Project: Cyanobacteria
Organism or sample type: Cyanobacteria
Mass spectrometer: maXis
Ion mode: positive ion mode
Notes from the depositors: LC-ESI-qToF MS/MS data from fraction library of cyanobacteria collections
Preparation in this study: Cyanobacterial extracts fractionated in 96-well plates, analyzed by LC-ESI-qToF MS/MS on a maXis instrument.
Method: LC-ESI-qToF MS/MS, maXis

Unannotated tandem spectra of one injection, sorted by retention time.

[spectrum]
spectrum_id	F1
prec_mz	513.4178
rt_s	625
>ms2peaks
88.932,7
149.058,9
201.147,8
241.089,8
243.943,8
244.868,8
285.234,8
306.894,7
354.829,8
374.873,8
510.562,12
510.849,9
511.302,8
513.412,100

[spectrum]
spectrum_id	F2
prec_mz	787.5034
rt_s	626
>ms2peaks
158.961,22
211.090,9
226.952,13
227.957,9
339.287,10
427.097,9
451.750,9
493.264,14
533.274,13
651.799,10
672.742,10
711.480,10
784.527,14
787.492,100

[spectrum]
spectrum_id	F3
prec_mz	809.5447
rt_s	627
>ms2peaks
226.948,7
361.235,8
497.305,13
498.311,7
499.256,9
535.289,8
569.327,11
625.389,12
680.444,10
721.444,29
791.531,11
793.540,7
807.522,44
809.534,100

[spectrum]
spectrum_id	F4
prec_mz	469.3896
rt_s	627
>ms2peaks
233.134,7
242.293,7
266.920,5
312.862,7
368.810,6
400.989,8
429.278,6
429.370,6
449.380,5
466.535,48
467.351,7
467.403,5
467.536,42
469.386,100

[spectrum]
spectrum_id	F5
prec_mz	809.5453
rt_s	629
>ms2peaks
226.951,7
301.086,5
465.207,5
497.305,7
498.314,4
499.313,4
569.332,7
721.451,16
722.459,6
723.461,5
791.537,11
792.539,7
807.522,15
809.537,100

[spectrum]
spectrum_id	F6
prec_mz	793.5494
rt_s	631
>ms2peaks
248.087,8
302.190,5
310.235,6
318.897,5
320.871,6
403.213,5
421.332,5
497.312,7
537.305,7
606.414,6
789.513,6
790.514,8
791.525,8
793.543,100

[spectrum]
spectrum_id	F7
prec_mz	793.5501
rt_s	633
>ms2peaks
101.026,6
226.948,12
236.152,9
272.185,6
313.271,6
497.306,34
498.310,9
537.304,14
538.306,7
779.549,7
789.508,7
790.503,9
791.524,12
793.544,100

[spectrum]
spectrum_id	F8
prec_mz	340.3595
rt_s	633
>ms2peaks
198.227,6
299.201,6
338.340,5
340.357,100

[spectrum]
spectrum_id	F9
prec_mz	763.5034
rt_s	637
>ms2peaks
114.878,3
226.953,4
263.117,3
284.806,3
349.232,3
435.956,4
469.281,3
509.266,4
535.283,6
588.473,3
625.736,4
692.759,4
761.502,3
763.497,100

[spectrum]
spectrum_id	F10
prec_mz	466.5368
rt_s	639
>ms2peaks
133.084,8
153.102,8
209.984,9
242.296,8
254.847,6
260.916,8
263.097,6
285.185,7
329.183,9
330.039,6
369.180,6
408.300,6
427.301,6
466.534,100

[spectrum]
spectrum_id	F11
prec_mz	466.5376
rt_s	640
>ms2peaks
186.116,11
214.253,9
226.955,17
228.947,9
246.203,11
252.881,10
260.023,9
277.169,10
327.880,9
459.926,9
462.298,12
463.775,11
464.268,11
466.534,100

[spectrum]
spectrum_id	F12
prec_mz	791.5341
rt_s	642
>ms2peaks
295.939,7
313.277,7
317.217,16
351.269,6
441.300,14
442.303,7
449.253,7
497.303,24
498.315,9
536.281,7
587.792,7
787.482,8
789.504,13
791.525,100

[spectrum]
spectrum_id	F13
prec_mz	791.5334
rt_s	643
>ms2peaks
179.116,5
226.953,8
252.881,8
320.868,10
322.168,6
441.308,7
467.288,6
497.307,24
498.309,19
499.317,9
535.290,8
756.773,6
789.521,8
791.529,100

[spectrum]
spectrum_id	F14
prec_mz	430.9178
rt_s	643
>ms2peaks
90.974,8
122.056,9
140.151,10
158.964,24
189.099,7
226.952,100
227.954,9
228.959,8
294.934,12
311.294,7
410.301,8
429.272,11
429.325,10
429.377,13

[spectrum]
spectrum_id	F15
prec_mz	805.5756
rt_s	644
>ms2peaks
226.953,59
303.163,11
316.227,10
362.925,11
404.272,11
441.287,10
501.329,100
502.337,32
503.345,17
566.893,14
594.382,10
669.168,11
803.516,11
805.564,17

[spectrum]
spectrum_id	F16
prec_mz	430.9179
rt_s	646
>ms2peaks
133.101,8
138.139,8
158.057,8
158.966,25
184.888,13
219.878,7
226.951,100
227.954,16
228.956,7
320.866,7
362.935,11
391.316,8
429.317,12
429.369,11

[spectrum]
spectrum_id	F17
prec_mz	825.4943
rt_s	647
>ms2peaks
97.029,10
315.194,17
498.890,11
506.313,13
533.280,14
535.276,11
692.837,10
693.481,10
789.514,100
790.522,25
791.516,11
821.522,13
823.542,14
825.491,59

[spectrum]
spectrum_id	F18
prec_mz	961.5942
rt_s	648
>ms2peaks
163.063,7
187.013,9
226.952,18
362.924,7
549.146,7
631.507,7
636.558,9
659.358,9
660.364,9
661.394,7
695.474,7
798.522,7
799.675,7
961.587,100

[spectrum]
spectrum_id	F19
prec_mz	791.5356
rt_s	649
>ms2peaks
172.024,9
226.953,18
233.106,10
317.207,18
416.135,10
491.268,11
497.312,21
498.311,10
499.302,10
721.933,10
786.922,10
787.509,13
789.518,22
791.526,100

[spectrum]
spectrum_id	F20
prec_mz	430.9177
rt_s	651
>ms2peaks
158.964,22
184.884,13
226.950,100
281.069,7
294.937,8
305.169,9
355.260,10
362.920,22
364.203,11
383.212,7
393.316,9
427.655,9
428.312,14
429.340,22

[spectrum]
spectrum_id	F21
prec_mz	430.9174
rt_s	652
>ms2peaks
90.975,5
122.058,6
158.962,14
180.185,6
180.991,6
226.951,100
252.878,7
295.098,5
388.851,5
397.133,5
428.219,5
428.304,10
428.734,5
429.342,11

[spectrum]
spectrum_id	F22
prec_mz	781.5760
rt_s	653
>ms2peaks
217.109,10
226.952,22
227.956,13
274.214,9
305.207,8
443.300,9
446.280,10
485.283,9
501.327,100
502.333,23
714.395,8
761.620,8
779.509,26
781.565,12

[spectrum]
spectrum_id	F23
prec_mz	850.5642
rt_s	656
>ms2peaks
113.044,10
158.961,15
159.974,13
177.160,12
226.951,23
275.158,11
279.233,11
287.013,11
294.954,13
399.261,11
430.915,11
676.800,11
703.385,12
850.554,100

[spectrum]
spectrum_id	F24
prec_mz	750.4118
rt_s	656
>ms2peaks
158.966,9
226.949,8
248.168,9
359.908,11
361.186,8
388.890,8
693.348,10
709.376,74
710.381,35
711.378,100
712.381,22
746.846,10
747.851,18
750.414,11

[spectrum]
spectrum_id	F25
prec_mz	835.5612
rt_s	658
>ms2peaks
158.964,4
226.951,18
303.187,4
430.911,3
441.298,5
498.897,3
523.289,4
566.888,6
579.311,11
580.316,4
581.311,3
737.474,4
771.499,4
835.551,100

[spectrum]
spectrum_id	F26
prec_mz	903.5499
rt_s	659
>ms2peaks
226.951,48
294.941,9
362.931,19
485.358,12
498.893,9
634.881,12
702.856,12
765.498,9
835.555,100
836.556,80
837.560,27
838.553,8
857.529,18
858.548,12

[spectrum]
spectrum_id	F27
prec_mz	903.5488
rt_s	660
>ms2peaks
226.950,10
320.866,5
393.303,6
485.356,5
579.305,5
619.302,5
634.869,6
835.554,100
835.716,6
836.558,35
837.564,15
838.571,9
857.535,19
900.562,5

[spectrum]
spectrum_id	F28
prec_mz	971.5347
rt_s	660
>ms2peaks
226.951,56
263.152,11
281.074,10
362.926,11
430.911,19
432.919,10
495.570,14
551.047,10
770.851,12
835.555,100
836.556,37
837.559,12
838.845,20
968.656,11

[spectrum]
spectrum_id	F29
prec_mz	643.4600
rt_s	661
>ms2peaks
226.952,50
264.089,43
283.261,53
331.187,95
365.233,50
387.177,42
442.868,69
443.895,41
598.368,41
640.442,100
640.939,86
641.424,57
641.467,53
641.550,56

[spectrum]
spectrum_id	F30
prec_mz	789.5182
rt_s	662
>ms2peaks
226.950,25
274.185,7
290.157,7
475.081,7
501.841,7
505.347,8
533.267,10
533.324,7
625.504,7
629.478,7
709.387,8
710.382,8
787.512,13
789.509,100

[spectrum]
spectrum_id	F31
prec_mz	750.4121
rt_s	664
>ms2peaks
693.356,4
709.379,100
710.385,37
711.379,44
712.379,19
713.384,5
750.410,12

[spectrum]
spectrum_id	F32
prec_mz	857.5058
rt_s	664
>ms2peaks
158.963,12
226.950,14
438.500,13
439.522,9
441.297,35
442.304,17
494.552,8
533.289,8
789.513,100
790.512,43
791.523,16
811.493,7
841.507,10
855.471,8

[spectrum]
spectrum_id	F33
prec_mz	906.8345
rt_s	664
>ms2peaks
158.963,33
226.950,100
261.267,12
475.178,11
494.564,26
498.898,20
525.367,11
566.883,23
629.419,11
634.881,19
702.864,19
835.550,19
836.545,13
903.213,12

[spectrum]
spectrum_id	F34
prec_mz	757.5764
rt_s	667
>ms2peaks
216.918,5
226.950,12
394.230,5
449.315,13
501.331,4
546.375,100
547.377,37
548.382,12
711.366,4
712.382,14
713.380,9
714.390,8
755.551,8
757.569,98

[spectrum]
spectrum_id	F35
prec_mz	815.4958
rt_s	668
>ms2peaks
443.346,4
456.853,5
469.276,22
470.283,7
519.292,9
745.225,5
747.499,100
748.505,47
749.508,26
750.507,6
769.483,5
770.496,4
771.481,4
812.934,4

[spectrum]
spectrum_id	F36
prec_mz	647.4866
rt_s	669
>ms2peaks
164.918,12
202.931,11
215.116,11
226.948,26
230.920,13
284.933,12
335.233,11
338.096,11
393.259,13
446.873,11
543.420,12
644.446,15
645.477,13
647.485,100

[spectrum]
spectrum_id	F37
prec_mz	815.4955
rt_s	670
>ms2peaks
99.081,4
226.950,6
469.275,16
470.288,6
519.286,10
536.280,4
747.315,5
747.501,100
748.505,38
749.503,8
769.478,9
770.504,5

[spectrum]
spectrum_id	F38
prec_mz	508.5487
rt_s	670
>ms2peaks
147.087,4
172.173,4
239.122,5
256.265,20
257.269,7
257.909,4
284.291,6
285.298,8
306.976,4
325.323,5
395.207,5
429.340,4
466.316,4
508.543,100

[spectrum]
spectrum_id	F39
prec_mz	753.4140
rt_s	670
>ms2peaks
546.373,14
693.349,13
695.348,6
709.379,100
710.384,70
711.380,83
712.381,42
713.384,8
714.390,5
749.505,5
750.402,9
750.513,8
751.413,8
753.410,4

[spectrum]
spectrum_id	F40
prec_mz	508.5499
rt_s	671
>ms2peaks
237.126,4
256.264,19
286.315,3
291.267,3
301.201,3
313.074,3
326.340,3
371.168,3
465.331,3
480.258,3
482.319,3
505.379,5
505.522,5
508.545,100

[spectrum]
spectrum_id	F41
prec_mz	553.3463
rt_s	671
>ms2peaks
165.177,4
441.214,14
485.353,8
497.278,100
498.283,38
499.284,8
538.303,9
542.804,4
550.405,4
550.628,9
551.350,5
551.616,6
553.342,4

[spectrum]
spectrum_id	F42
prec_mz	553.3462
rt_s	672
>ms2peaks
441.218,11
497.280,100
498.281,38
499.290,7
538.306,5

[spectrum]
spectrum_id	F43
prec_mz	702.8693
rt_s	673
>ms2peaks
106.077,11
143.083,10
158.962,36
196.081,10
226.952,56
313.144,12
320.876,11
362.928,43
363.935,11
430.912,100
566.899,11
569.435,15
694.347,13
699.484,15

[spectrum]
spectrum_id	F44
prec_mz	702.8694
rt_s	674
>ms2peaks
158.962,48
194.121,11
226.952,100
332.155,10
362.930,54
430.912,86
431.920,17
498.901,30
566.898,18
634.891,15
669.481,11
670.463,18
700.541,15
700.603,13

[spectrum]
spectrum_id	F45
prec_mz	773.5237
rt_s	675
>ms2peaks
158.965,40
189.187,16
226.951,95
345.165,22
362.926,26
430.907,31
473.072,24
493.272,15
495.296,20
498.904,24
519.293,18
566.896,17
771.495,15
773.518,100

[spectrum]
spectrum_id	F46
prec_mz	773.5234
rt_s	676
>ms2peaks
158.964,13
226.951,54
313.274,14
362.927,14
430.915,32
473.075,25
495.295,12
498.907,27
500.910,15
567.900,12
702.844,16
771.589,13
771.634,14
773.518,100

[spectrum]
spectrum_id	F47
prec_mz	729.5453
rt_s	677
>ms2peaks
158.961,15
198.118,14
226.950,41
244.134,12
404.279,23
483.312,12
501.330,100
502.334,43
503.325,14
685.434,26
686.447,23
726.749,14
727.514,16
729.536,35

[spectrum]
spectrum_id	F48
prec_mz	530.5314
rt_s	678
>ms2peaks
88.996,9
158.965,26
200.864,12
219.096,9
226.948,48
249.062,9
255.098,10
294.950,11
302.858,10
336.105,11
362.928,9
395.211,11
487.376,9
530.526,100

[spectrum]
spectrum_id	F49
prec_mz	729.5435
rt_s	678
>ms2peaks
202.124,11
226.949,28
320.901,10
378.977,10
430.919,16
451.018,11
501.331,100
501.400,13
502.334,29
659.484,14
725.506,11
727.507,15
727.781,12
729.535,26

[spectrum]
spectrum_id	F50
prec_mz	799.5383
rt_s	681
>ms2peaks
158.966,21
226.951,37
252.874,12
294.931,13
337.277,13
362.930,24
498.845,14
498.901,15
521.305,44
522.308,15
728.574,13
797.145,17
797.654,15
799.530,100

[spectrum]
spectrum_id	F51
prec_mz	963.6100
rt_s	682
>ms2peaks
362.929,87
385.018,48
404.311,52
420.906,54
440.120,53
485.370,51
659.363,100
692.839,57
694.839,49
760.823,68
801.576,60
919.454,57
920.357,55
961.546,52

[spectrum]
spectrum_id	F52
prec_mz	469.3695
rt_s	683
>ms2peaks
109.099,4
158.964,3
172.111,4
199.114,5
301.163,4
349.269,3
401.001,3
403.000,3
445.893,4
465.710,3
466.532,15
467.315,4
467.537,6
469.365,100

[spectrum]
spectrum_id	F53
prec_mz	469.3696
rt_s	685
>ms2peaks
130.162,5
133.101,6
172.112,5
177.116,7
226.952,6
232.909,5
298.884,5
402.250,5
428.154,5
466.536,30
467.497,5
467.540,22
467.805,5
469.367,100

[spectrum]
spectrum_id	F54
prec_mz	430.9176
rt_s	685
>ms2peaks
137.096,16
158.964,15
159.087,9
159.113,9
163.112,21
165.090,32
166.092,8
167.093,13
190.102,9
226.952,100
227.955,10
228.951,11
294.938,9
429.371,83

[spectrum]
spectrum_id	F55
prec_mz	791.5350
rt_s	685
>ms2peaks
158.974,6
226.949,7
291.216,4
471.212,4
535.286,5
536.289,7
578.428,5
591.408,4
723.493,7
787.460,5
788.627,6
789.505,8
789.557,6
791.529,100

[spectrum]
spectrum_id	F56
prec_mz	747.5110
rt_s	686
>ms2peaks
693.353,8
694.348,6
709.381,100
710.386,21
711.380,23

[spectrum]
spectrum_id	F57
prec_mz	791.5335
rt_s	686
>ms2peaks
158.964,11
176.029,6
226.953,11
274.960,6
278.224,7
368.917,6
469.377,6
470.270,6
491.300,6
498.893,6
709.376,6
711.381,7
789.570,7
791.528,100

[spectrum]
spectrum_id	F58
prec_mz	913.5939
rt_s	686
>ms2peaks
226.952,32
494.564,23
495.577,21
580.275,14
591.296,11
631.328,12
635.311,14
657.351,12
659.362,12
660.108,12
773.520,14
877.475,12
911.600,13
913.589,100

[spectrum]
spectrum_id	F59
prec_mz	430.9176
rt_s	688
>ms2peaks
158.963,30
171.138,9
184.888,13
226.951,100
227.957,11
252.875,12
294.933,9
355.313,7
362.929,9
363.926,7
367.076,7
428.306,14
428.730,7
429.371,15

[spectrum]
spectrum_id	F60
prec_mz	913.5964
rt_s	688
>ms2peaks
106.949,8
226.951,16
455.115,8
494.564,18
495.554,8
657.337,22
659.367,11
773.516,14
774.500,13
783.436,14
909.650,8
911.583,8
911.651,9
913.586,100

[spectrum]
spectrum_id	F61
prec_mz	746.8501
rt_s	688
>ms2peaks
158.967,4
226.950,9
455.336,4
494.558,5
631.302,4
664.271,4
687.507,4
693.361,7
694.346,6
695.364,6
709.378,100
710.380,22
711.381,10
746.850,8

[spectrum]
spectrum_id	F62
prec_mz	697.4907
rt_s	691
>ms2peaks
158.965,25
173.125,8
226.954,29
285.237,13
301.173,8
311.293,8
312.292,10
318.155,9
362.927,8
430.910,30
469.279,23
497.307,8
660.287,10
697.485,100

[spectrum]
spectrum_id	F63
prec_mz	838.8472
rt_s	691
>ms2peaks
158.967,16
226.952,100
362.929,23
430.915,13
430.967,9
498.890,12
566.887,33
634.881,13
702.866,20
770.846,12
773.520,23
836.479,10
836.548,20
838.851,13

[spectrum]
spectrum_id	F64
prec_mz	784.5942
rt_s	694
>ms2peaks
226.951,26
243.950,17
270.987,17
289.016,14
362.927,22
501.331,100
502.336,36
527.173,16
551.342,14
555.224,32
781.564,23
782.557,18
782.589,17
784.604,34

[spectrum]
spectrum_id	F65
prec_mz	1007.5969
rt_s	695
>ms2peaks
158.963,7
200.952,7
226.950,22
383.068,8
430.915,15
524.847,7
566.890,11
734.367,7
939.602,100
940.603,65
941.606,23
942.613,8
961.589,14
962.604,7

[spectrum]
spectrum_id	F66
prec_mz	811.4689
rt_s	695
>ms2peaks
146.117,16
242.930,10
270.983,14
296.158,10
329.028,14
501.334,12
555.223,15
556.217,12
583.253,30
584.257,17
807.561,13
808.543,10
809.448,26
811.460,100

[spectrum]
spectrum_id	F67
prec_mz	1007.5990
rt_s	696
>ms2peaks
165.141,7
226.950,21
294.941,7
430.907,10
466.519,7
498.898,10
659.361,13
809.523,7
838.851,8
939.602,100
940.604,50
941.611,11
961.588,8
1007.613,7

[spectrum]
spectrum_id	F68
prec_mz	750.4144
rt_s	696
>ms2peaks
226.953,21
246.135,14
267.175,12
469.201,10
494.571,14
680.509,11
693.347,12
709.379,100
710.381,23
711.381,42
712.381,20
746.849,12
747.850,17
748.498,12

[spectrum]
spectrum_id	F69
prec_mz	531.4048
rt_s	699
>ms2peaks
107.083,13
158.963,23
191.103,62
192.106,16
209.146,13
226.953,100
247.091,11
253.107,30
467.805,11
528.438,11
528.553,13
529.375,16
529.555,18
531.400,88

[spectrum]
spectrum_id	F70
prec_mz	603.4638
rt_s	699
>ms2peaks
130.080,11
226.251,9
273.296,11
292.989,10
365.942,9
438.349,12
475.308,9
560.587,10
570.360,10
571.601,9
600.505,9
601.444,13
601.474,19
603.458,100

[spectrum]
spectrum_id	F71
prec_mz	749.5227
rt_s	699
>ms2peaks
225.201,14
226.948,17
496.300,16
680.468,16
693.358,14
709.380,100
709.486,18
710.379,31
711.383,43
712.385,21
746.604,14
746.848,33
747.864,14
749.515,84

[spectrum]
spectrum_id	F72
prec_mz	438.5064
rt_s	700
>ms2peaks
186.223,4
186.891,3
214.251,4
235.132,4
253.880,4
262.159,3
301.178,6
373.177,3
373.262,4
417.010,4
432.460,3
436.322,3
436.747,5
438.504,100

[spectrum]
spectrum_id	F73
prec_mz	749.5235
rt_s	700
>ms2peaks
469.278,8
470.276,8
521.321,10
693.361,8
709.384,37
710.392,18
711.383,39
712.393,8
745.839,7
746.604,7
746.843,12
747.448,7
747.854,18
749.518,100

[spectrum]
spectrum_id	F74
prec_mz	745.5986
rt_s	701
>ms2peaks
226.952,44
263.124,25
390.345,24
469.163,54
469.283,74
494.568,28
521.310,30
548.490,25
682.427,20
683.077,20
709.383,100
742.628,21
743.543,24
745.589,73

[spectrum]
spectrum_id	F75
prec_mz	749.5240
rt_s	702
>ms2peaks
243.083,4
285.246,3
447.296,3
469.277,19
470.284,6
471.281,3
521.308,11
522.311,7
709.379,20
710.383,9
711.377,5
746.846,3
747.851,5
749.517,100

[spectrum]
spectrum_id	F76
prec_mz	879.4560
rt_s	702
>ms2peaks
226.955,18
232.938,9
555.221,18
583.253,31
585.253,10
608.882,9
634.882,11
749.517,20
809.435,8
811.461,100
812.462,51
812.533,9
813.465,12
879.448,64

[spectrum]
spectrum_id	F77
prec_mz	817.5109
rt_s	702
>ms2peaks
158.969,9
299.071,10
469.275,7
494.566,8
521.305,10
749.293,8
749.519,100
750.519,41
751.522,16
771.502,12
813.452,9
814.463,11
815.711,11
817.511,7

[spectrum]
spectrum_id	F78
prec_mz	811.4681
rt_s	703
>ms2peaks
226.952,3
270.985,2
281.063,2
301.218,3
307.234,2
329.026,4
555.221,23
556.221,8
583.253,23
584.255,8
749.517,5
809.445,3
809.547,3
811.458,100

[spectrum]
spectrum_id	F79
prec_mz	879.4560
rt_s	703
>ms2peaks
122.098,7
185.051,7
226.950,14
308.236,6
314.205,6
555.224,7
583.252,22
584.249,12
749.515,26
809.664,6
811.461,100
811.999,6
812.464,37
813.470,19

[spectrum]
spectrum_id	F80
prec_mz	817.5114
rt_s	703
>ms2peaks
141.065,9
185.046,9
445.280,10
469.288,11
470.288,10
521.308,9
749.518,100
750.522,44
751.528,17
772.499,11
813.460,30
814.470,23
815.578,13
817.510,11

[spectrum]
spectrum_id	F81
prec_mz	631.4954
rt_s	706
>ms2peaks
158.963,38
213.125,12
226.949,68
294.936,28
295.112,11
348.225,12
362.928,38
430.917,38
491.353,12
628.451,26
628.486,15
629.390,12
629.482,36
631.493,100

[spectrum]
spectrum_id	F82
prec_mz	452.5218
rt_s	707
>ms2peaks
188.041,6
188.096,7
226.953,6
242.290,5
259.016,5
259.289,5
261.020,5
261.074,7
362.913,6
401.205,5
402.063,6
413.256,5
436.476,5
452.518,100

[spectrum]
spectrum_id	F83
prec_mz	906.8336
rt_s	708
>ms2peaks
226.951,100
254.066,11
294.939,13
327.348,11
327.902,13
362.925,30
483.873,13
498.884,12
634.873,18
702.866,16
706.473,12
727.491,13
770.856,26
902.855,16

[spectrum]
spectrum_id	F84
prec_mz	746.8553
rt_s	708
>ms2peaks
99.049,35
226.985,26
247.176,25
402.338,29
469.149,26
469.280,52
501.328,43
555.435,32
693.344,36
709.376,100
710.391,66
711.383,45
744.810,27
746.847,60

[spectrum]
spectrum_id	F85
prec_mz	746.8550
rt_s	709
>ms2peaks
198.191,13
226.949,20
469.268,26
487.313,15
495.568,14
497.336,13
709.379,100
710.378,60
711.378,14
743.640,14
744.043,13
744.561,16
744.837,19
746.846,47

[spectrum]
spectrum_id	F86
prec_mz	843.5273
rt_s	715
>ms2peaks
226.949,10
313.275,9
497.308,15
498.311,10
519.287,6
537.298,6
614.496,4
775.532,100
776.536,49
777.532,16
839.656,5
841.683,9

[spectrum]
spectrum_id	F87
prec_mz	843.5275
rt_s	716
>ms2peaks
226.948,6
497.306,13
519.293,6
586.444,6
775.533,100
776.536,37
777.544,19
778.539,6
797.515,8
798.517,7
841.690,5

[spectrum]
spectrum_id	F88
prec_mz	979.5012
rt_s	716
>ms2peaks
172.017,13
226.949,19
305.172,13
323.199,24
362.926,15
411.297,13
497.307,15
559.284,14
775.530,100
776.533,50
777.547,13
933.484,36
933.775,13
935.525,15

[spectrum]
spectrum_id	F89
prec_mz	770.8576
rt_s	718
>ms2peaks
108.078,22
158.963,18
226.951,100
294.926,19
362.929,19
430.915,48
497.310,45
498.899,29
499.906,16
519.288,31
520.288,17
566.885,35
634.881,24
638.403,19

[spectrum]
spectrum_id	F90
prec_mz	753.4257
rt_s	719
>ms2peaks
448.891,10
506.852,8
608.430,9
614.054,9
618.531,9
685.431,100
685.652,10
686.440,47
687.439,17
709.384,46
710.381,25
711.375,23
712.384,9
726.462,13

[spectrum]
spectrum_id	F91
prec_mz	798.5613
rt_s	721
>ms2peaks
133.075,15
136.111,100
137.104,12
138.105,11
221.118,10
226.950,27
362.924,13
375.363,10
498.902,12
501.331,11
547.408,11
686.430,12
779.459,11
795.611,12
